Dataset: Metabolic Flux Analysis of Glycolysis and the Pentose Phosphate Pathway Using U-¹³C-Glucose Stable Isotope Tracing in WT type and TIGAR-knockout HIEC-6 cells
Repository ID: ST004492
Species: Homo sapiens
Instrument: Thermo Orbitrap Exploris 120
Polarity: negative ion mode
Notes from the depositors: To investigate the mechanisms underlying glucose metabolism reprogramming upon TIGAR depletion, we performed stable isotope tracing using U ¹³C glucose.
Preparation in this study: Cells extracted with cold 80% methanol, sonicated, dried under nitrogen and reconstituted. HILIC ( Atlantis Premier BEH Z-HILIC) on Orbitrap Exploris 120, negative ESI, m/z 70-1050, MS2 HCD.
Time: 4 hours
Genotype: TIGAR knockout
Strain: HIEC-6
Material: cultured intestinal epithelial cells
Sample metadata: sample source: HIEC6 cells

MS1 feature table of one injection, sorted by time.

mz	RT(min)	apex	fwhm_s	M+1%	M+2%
387.0130	4.12	1.4e6	11	-	-
469.0120	4.12	1.0e6	7	-	-
223.0126	4.13	8.1e5	4	-	-
1020.0836	4.13	8.1e5	2	-	-
447.0348	4.13	5.7e5	6	-	-
223.0268	4.14	8.9e5	3	-	-
209.0044	4.14	6.2e5	2	-	-
96.7570	4.14	5.3e5	3	-	-
201.0575	4.14	1.4e6	3	-	-
973.5289	4.14	9.8e5	5	-	-
76.2561	4.14	5.8e5	2	-	-
882.0518	4.14	7.0e5	7	-	-
124.0016	4.14	6.5e5	6	-	-
606.7600	4.14	6.0e5	4	-	-
390.0336	4.15	8.0e5	4	-	-
973.0277	4.16	1.6e6	6	-	-
482.9868	4.16	5.7e5	10	-	-
972.9574	4.16	4.5e5	1	-	-
740.0028	4.16	8.1e5	8	-	-
76.2561	4.17	5.9e5	2	-	-
365.0314	4.17	5.7e5	2	-	-
99.0064	4.17	4.7e5	5	-	-
387.0422	4.18	1.6e6	6	-	-
822.0060	4.18	1.0e6	7	-	-
932.0264	4.18	1.0e6	9	-	-
891.0248	4.18	7.5e5	4	-	-
850.0234	4.18	7.3e5	3	-	-
528.9850	4.18	5.9e5	5	-	-
610.9878	4.18	5.7e5	5	-	-
308.0308	4.18	5.2e5	5	-	-
634.0213	4.18	5.4e5	2	-	-
606.7439	4.18	4.8e5	3	-	-
96.7571	4.18	4.5e5	4	-	-
509.0217	4.19	1.3e6	7	-	-
932.5285	4.19	7.5e5	5	-	-
658.0000	4.19	8.1e5	5	-	-
387.0430	4.20	1.3e6	4	-	-
410.9872	4.20	1.2e6	11	-	-
345.0155	4.20	1.1e6	9	-	-
591.0245	4.20	5.4e5	9	-	-
485.0032	4.20	3.9e5	4	-	-
116.9725	4.21	1.5e6	4	-	-
986.0116	4.21	1.0e6	8	-	-
944.0070	4.21	9.5e5	7	-	-
305.0065	4.21	5.4e5	2	-	-
985.5098	4.21	4.1e5	7	-	-
903.5069	4.21	2.7e5	2	-	-
158.9391	4.21	1.2e6	2	-	-
575.9968	4.21	2.8e5	4	-	-
1026.0098	4.22	5.4e5	8	-	-
223.0126	4.22	5.0e5	4	-	-
726.9941	4.22	4.1e5	4	-	-
987.0137	4.22	3.1e5	2	-	-
120.0316	4.22	2.8e5	15	-	-
140.9039	4.22	2.2e5	4	-	-
145.9655	4.23	3.0e5	1	-	-
480.9850	4.23	1.6e6	11	-	-
727.9921	4.23	6.6e5	9	-	-
427.0187	4.23	6.5e5	12	-	-
190.0155	4.24	1.8e6	2	-	-
600.0309	4.24	1.8e6	2	22	-
354.0216	4.24	1.5e6	2	-	-
938.0812	4.24	3.8e5	3	-	-
780.0011	4.24	2.9e5	6	-	-
436.0248	4.24	1.8e6	2	-	-
518.0277	4.24	1.7e6	2	-	-
682.0338	4.24	1.7e6	2	-	-
141.0205	4.24	1.5e6	6	-	-
764.0367	4.24	1.3e6	2	26	-
862.0037	4.24	7.3e5	7	-	-
846.0398	4.24	6.8e5	2	-	-
272.0186	4.24	5.5e5	3	-	-
928.0432	4.24	3.8e5	1	-	-
130.0874	4.24	3.3e5	41	-	-
403.0000	4.24	2.5e5	8	-	-
365.0635	4.24	2.3e5	3	-	-
920.5467	4.24	2.2e5	3	-	-
996.9892	4.25	4.0e5	4	-	-
564.9856	4.25	2.7e5	4	-	-
316.9788	4.25	6.0e5	15	-	-
236.9770	4.25	4.1e5	4	-	-
318.9744	4.25	2.8e5	8	-	-
400.9839	4.25	2.1e5	6	-	-
611.0725	4.25	2.0e5	7	-	-
143.0220	4.26	1.1e6	1	-	-
891.0247	4.26	2.3e5	2	-	-
482.9798	4.26	4.6e5	2	-	-
750.9799	4.26	4.6e5	6	-	-
780.5018	4.26	2.6e5	2	-	-
447.0666	4.26	2.5e5	7	-	-
741.0045	4.26	2.4e5	3	-	-
833.4850	4.26	2.3e5	4	-	-
318.9800	4.26	1.8e5	6	-	-
731.0122	4.27	7.7e5	6	-	-
644.9911	4.27	5.2e5	6	-	-
223.0275	4.27	5.1e5	3	-	-
932.5275	4.27	2.9e5	4	-	-
510.0251	4.27	2.1e5	4	-	-
645.9888	4.27	7.2e5	8	-	-
905.0105	4.27	2.1e5	4	-	-
